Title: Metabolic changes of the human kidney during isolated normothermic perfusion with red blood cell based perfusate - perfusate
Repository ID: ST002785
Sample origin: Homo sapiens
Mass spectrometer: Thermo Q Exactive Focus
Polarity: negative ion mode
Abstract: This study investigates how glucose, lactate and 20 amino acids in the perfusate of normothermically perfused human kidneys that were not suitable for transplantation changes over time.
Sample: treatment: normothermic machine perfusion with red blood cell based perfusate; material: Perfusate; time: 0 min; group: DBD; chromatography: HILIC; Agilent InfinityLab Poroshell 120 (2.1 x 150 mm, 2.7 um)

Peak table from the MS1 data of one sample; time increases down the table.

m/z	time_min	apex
167.983	18.76	2.1e5
168.980	18.76	1.6e5
235.922	18.76	1.1e5
159.077	18.78	3.2e4
125.900	18.78	3.0e4
254.938	18.82	4.3e4
236.920	18.82	8.2e4
331.910	18.82	8.0e4
313.900	18.82	4.6e4
294.890	18.83	1.4e5
294.993	18.83	9.9e4
76.970	18.83	7.9e4
356.907	18.83	5.1e4
294.831	18.83	4.3e4
140.986	18.84	1.0e5
368.944	18.84	7.8e4
190.035	18.84	3.9e4
79.956	18.84	3.0e4
390.877	18.85	7.1e4
428.910	18.85	4.1e4
298.894	18.85	3.6e4
157.005	18.86	1.1e5
76.970	18.86	8.3e4
254.931	18.86	6.8e4
114.936	18.86	3.5e4
348.921	18.86	3.2e4
96.977	18.86	1.2e5
288.082	18.87	6.0e4
125.900	18.87	3.1e4
175.018	18.90	5.6e4
119.069	18.90	5.1e4
136.991	18.91	6.8e4
349.098	18.93	8.2e4
309.173	18.94	2.8e4
76.970	18.95	9.0e4
270.925	18.95	3.0e4
253.933	18.95	1.0e5
288.082	18.97	7.6e4
125.900	18.99	3.5e4
76.970	19.00	9.9e4
348.103	19.02	1.3e5
96.960	19.03	1.1e5
159.077	19.03	3.1e4
265.147	19.04	7.6e4
197.903	19.04	5.1e4
174.894	19.04	4.3e4
184.994	19.05	1.1e5
112.955	19.05	4.3e4
175.020	19.05	3.5e4
343.994	19.06	1.5e5
350.860	19.06	4.8e4
125.900	19.06	3.9e4
316.044	19.07	6.4e4
79.956	19.07	2.9e4
76.970	19.08	9.3e4
173.072	19.08	6.7e4
119.070	19.08	4.1e4
163.024	19.08	4.1e4
119.000	19.10	5.0e4
213.963	19.11	4.7e4
96.977	19.11	1.3e5
78.958	19.13	5.3e4
388.893	19.14	5.3e4
136.991	19.15	6.4e4
119.069	19.15	5.0e4
288.949	19.15	3.5e4
286.916	19.15	3.9e4
167.987	19.16	4.7e4
78.958	19.16	4.4e4
110.975	19.17	3.7e4
125.900	19.18	4.2e4
79.956	19.19	2.8e4
174.894	19.22	3.4e4
78.958	19.23	4.3e4
270.062	19.25	4.2e4
196.910	19.26	1.3e5
139.007	19.26	3.7e4
285.919	19.27	8.0e4
125.900	19.28	3.8e4
96.977	19.28	1.3e5
217.854	19.30	8.9e4
174.899	19.30	4.9e4
76.970	19.31	1.0e5
214.859	19.31	5.3e4
147.946	19.31	4.6e4
236.929	19.32	8.9e4
125.900	19.32	4.5e4
176.895	19.32	3.3e4
273.883	19.32	1.9e5
96.977	19.33	1.2e5
125.900	19.34	4.0e4
78.959	19.35	3.1e4
125.900	19.37	3.3e4
158.952	19.39	8.1e4
424.077	19.39	4.0e4
290.077	19.39	3.6e4
119.069	19.40	4.7e4
140.986	19.42	7.7e4
119.000	19.42	4.9e4
96.977	19.43	1.3e5
132.030	19.43	3.0e4
289.076	19.44	2.2e5
76.970	19.44	1.1e5
270.888	19.45	5.4e4
123.022	19.46	7.3e4
615.174	19.48	7.2e4
167.057	19.49	1.7e5
125.900	19.49	4.5e4
78.959	19.50	2.9e4
76.970	19.51	1.1e5
119.000	19.52	4.5e4
436.059	19.54	1.0e5
125.900	19.54	3.2e4
119.070	19.55	4.6e4
290.107	19.58	3.9e4
125.900	19.58	3.7e4
248.987	19.58	2.8e4
119.000	19.58	4.6e4
76.970	19.60	1.1e5
368.081	19.61	1.2e5
140.986	19.61	7.0e4
123.902	19.62	1.1e5
125.900	19.63	3.5e4
96.977	19.69	1.4e5
159.077	19.69	2.9e4
76.970	19.70	1.1e5
272.063	19.70	1.1e5
125.900	19.70	3.6e4
147.049	19.70	3.0e4
244.961	19.71	7.5e4
229.119	19.71	7.2e4
220.971	19.71	6.2e4
119.000	19.71	4.6e4
79.956	19.72	2.9e4
76.970	19.74	1.2e5
119.070	19.75	3.7e4
96.977	19.78	1.4e5
140.986	19.79	6.8e4
348.934	19.81	4.6e4
187.072	19.81	4.0e4
96.977	19.82	1.4e5
125.900	19.83	3.5e4
174.986	19.85	2.9e4
232.979	19.86	1.5e5
125.900	19.87	3.6e4
76.970	19.88	1.1e5
76.970	19.91	1.2e5
137.035	19.92	3.4e4
557.150	19.92	4.0e4
119.000	19.94	4.1e4
96.977	19.95	1.5e5
249.986	19.95	3.1e4
76.970	19.97	1.2e5
125.900	19.98	3.7e4
119.070	19.99	4.1e4
168.050	20.00	1.5e5
157.976	20.00	5.2e4
292.115	20.01	4.0e4
248.988	20.01	3.5e4
125.900	20.03	3.7e4
119.000	20.04	4.0e4
556.155	20.05	6.2e4
76.970	20.07	1.2e5
125.900	20.08	3.7e4
125.900	20.12	3.9e4
140.986	20.13	5.3e4
236.953	20.14	9.7e4
209.041	20.14	3.0e4
76.970	20.17	1.2e5
237.950	20.19	1.1e5
555.154	20.19	2.1e5
125.900	20.19	3.9e4
119.069	20.19	3.7e4
125.900	20.23	3.2e4
96.977	20.25	1.5e5
208.934	20.27	2.4e5
151.026	20.27	1.2e5
313.931	20.27	6.0e4
209.934	20.27	2.8e4
96.977	20.29	1.5e5
125.900	20.35	3.2e4
119.000	20.36	3.7e4
173.957	20.37	1.1e5
364.055	20.37	8.4e4
154.947	20.38	1.3e5
304.078	20.38	5.1e4
96.977	20.40	1.4e5
232.924	20.40	4.4e4
119.069	20.41	3.5e4
76.970	20.42	1.3e5
119.000	20.43	3.3e4
125.900	20.43	2.9e4
140.986	20.45	4.8e4
214.022	20.47	3.8e4
96.977	20.50	1.4e5
210.931	20.50	1.0e5
140.986	20.50	5.2e4
96.985	20.50	4.2e4
125.900	20.51	3.0e4
96.977	20.54	1.4e5
577.135	20.56	3.3e4
118.999	20.56	2.8e4
119.070	20.57	3.3e4
140.986	20.59	5.2e4
96.977	20.60	1.5e5
76.970	20.65	1.5e5
119.001	20.67	2.9e4
144.975	20.67	7.7e4
125.900	20.67	3.0e4
143.915	20.69	8.8e4
140.986	20.71	4.8e4
76.970	20.72	1.4e5
153.992	20.74	4.0e4
96.977	20.75	1.5e5
125.900	20.77	3.0e4
76.970	20.79	1.3e5
96.977	20.80	1.6e5
125.900	20.82	3.0e4
370.060	20.83	1.5e5
119.000	20.83	3.3e4
76.970	20.85	1.3e5
76.970	20.87	1.3e5
96.977	20.87	1.5e5
237.871	20.88	3.6e4
96.977	21.02	1.5e5
308.060	21.03	1.1e5
96.977	21.05	1.5e5
162.893	21.07	3.8e4
125.900	21.13	3.0e4
141.923	21.14	3.0e4
234.872	21.15	3.0e4
76.970	21.26	1.4e5
96.977	21.30	1.4e5
240.871	21.32	4.5e4
125.900	21.33	2.8e4
76.970	21.47	1.5e5
96.977	21.48	1.4e5
238.870	21.53	3.4e4
96.977	21.62	1.4e5
194.939	21.65	3.1e4
324.052	21.69	6.0e4
96.977	21.74	1.4e5
141.011	21.74	3.4e4
125.900	21.78	2.9e4
76.970	21.79	1.4e5
174.956	21.83	6.0e4
174.956	21.87	5.6e4
316.890	21.90	6.1e4
174.956	21.93	4.9e4
468.029	21.94	5.4e4
163.008	21.94	3.4e4
178.963	21.95	3.1e4
174.956	21.97	5.1e4
174.955	22.00	4.0e4
96.977	22.01	1.2e5
118.927	22.04	8.6e4
171.831	22.04	4.0e4
76.970	22.06	1.4e5
174.956	22.06	3.7e4
336.898	22.07	5.9e4
140.986	22.08	4.7e4
125.900	22.10	2.8e4
198.954	22.12	6.9e4
114.934	22.13	1.3e5
101.061	22.14	1.0e5
111.020	22.16	1.0e5
98.967	22.18	7.4e4
339.927	22.18	3.5e4
188.965	22.20	3.7e4
174.956	22.20	3.4e4
322.055	22.22	1.5e5
96.977	22.22	1.4e5
76.970	22.27	1.3e5
96.977	22.28	1.2e5
158.956	22.28	7.4e4
141.011	22.28	3.4e4
294.831	22.31	3.3e4
201.122	22.34	7.0e4
159.075	22.34	5.7e4
126.905	22.34	3.7e4
125.900	22.34	3.1e4
96.977	22.35	1.2e5
404.014	22.35	6.7e4
297.152	22.35	3.3e4
118.005	22.35	3.9e4
141.011	22.38	3.4e4
96.977	22.39	1.2e5
158.939	22.39	1.1e5
213.186	22.41	3.2e4
196.853	22.43	3.7e4
199.170	22.46	8.0e4
141.923	22.46	5.6e4
137.892	22.47	3.3e4
96.977	22.48	1.0e5
189.140	22.48	8.5e4
140.986	22.48	4.2e4
96.977	22.50	1.1e5
258.921	22.51	4.7e4
123.022	22.53	3.0e4
176.983	22.56	9.3e4
131.061	22.57	3.9e4
169.834	22.59	7.4e4
140.986	22.61	4.3e4
253.217	22.62	1.2e5
134.973	22.62	8.7e4
214.047	22.62	4.2e4
150.075	22.62	3.6e4
134.080	22.62	3.5e4
282.252	22.62	3.4e4
167.836	22.63	6.4e4
333.131	22.63	2.9e4
96.986	22.65	7.7e4
227.201	22.66	2.0e5
119.061	22.66	7.0e4
214.859	22.66	5.0e4
194.856	22.66	4.1e4
245.895	22.66	3.4e4
269.248	22.66	6.6e4
83.033	22.67	1.2e5
150.111	22.67	3.1e4
96.977	22.68	1.1e5
248.080	22.68	4.9e4
206.163	22.70	3.1e4
101.981	22.70	3.6e4
298.913	22.70	3.5e4
151.043	22.70	2.9e4
84.009	22.72	1.1e5
235.120	22.74	4.6e4
187.107	22.75	1.9e5
148.096	22.75	7.9e4
134.865	22.75	7.5e4
146.025	22.75	5.4e4
96.977	22.76	1.2e5
141.011	22.76	3.7e4
205.159	22.78	1.9e5
96.977	22.82	1.1e5
180.078	22.82	4.5e4
319.152	22.82	4.3e4
160.061	22.82	3.0e4
172.088	22.83	9.3e4
125.900	22.84	3.3e4
248.973	22.84	2.0e5
349.074	22.84	1.9e5
160.954	22.84	7.5e4
325.184	22.84	7.1e4
257.239	22.84	4.0e4
394.867	22.84	3.5e4
371.055	22.84	3.4e4
217.854	22.85	9.8e4
161.108	22.85	9.0e4
243.899	22.85	8.7e4
311.168	22.85	7.5e4
257.939	22.85	3.6e4
293.176	22.85	3.5e4
131.010	22.85	2.8e4
241.217	22.87	1.2e5
194.093	22.88	4.1e4
281.248	22.88	1.6e5
137.072	22.90	4.6e4
214.071	22.91	2.3e5
151.051	22.91	1.5e5
96.977	22.91	1.1e5
115.076	22.91	7.9e4
209.129	22.91	4.0e4
214.135	22.91	2.6e5
175.124	22.91	5.7e4
135.895	22.92	1.2e5
270.088	22.92	5.6e4
132.868	22.93	1.4e5
161.913	22.93	1.3e5
339.199	22.93	4.8e4
132.900	22.93	6.6e4
215.138	22.93	3.5e4
206.942	22.94	2.5e5
123.056	22.94	2.3e5
221.104	22.94	1.7e5
171.139	22.94	1.1e5
81.046	22.94	1.1e5
145.077	22.94	1.0e5
85.999	22.94	1.0e5
123.989	22.94	7.0e4
125.900	22.94	3.3e4
228.205	22.95	3.3e4
276.931	22.96	1.3e5
210.088	22.96	1.3e5
183.097	22.96	7.2e4
160.935	22.96	5.0e4
357.937	22.96	4.5e4
275.935	22.96	4.0e4
141.011	22.96	3.1e4
330.919	22.96	2.8e4
140.986	22.97	3.8e4
141.067	22.97	3.1e4
129.092	22.99	7.0e4
146.966	23.00	2.4e5
96.977	23.01	1.0e5
164.091	23.01	4.2e4
140.986	23.01	3.9e4
192.078	23.01	3.9e4
191.107	23.01	3.1e4
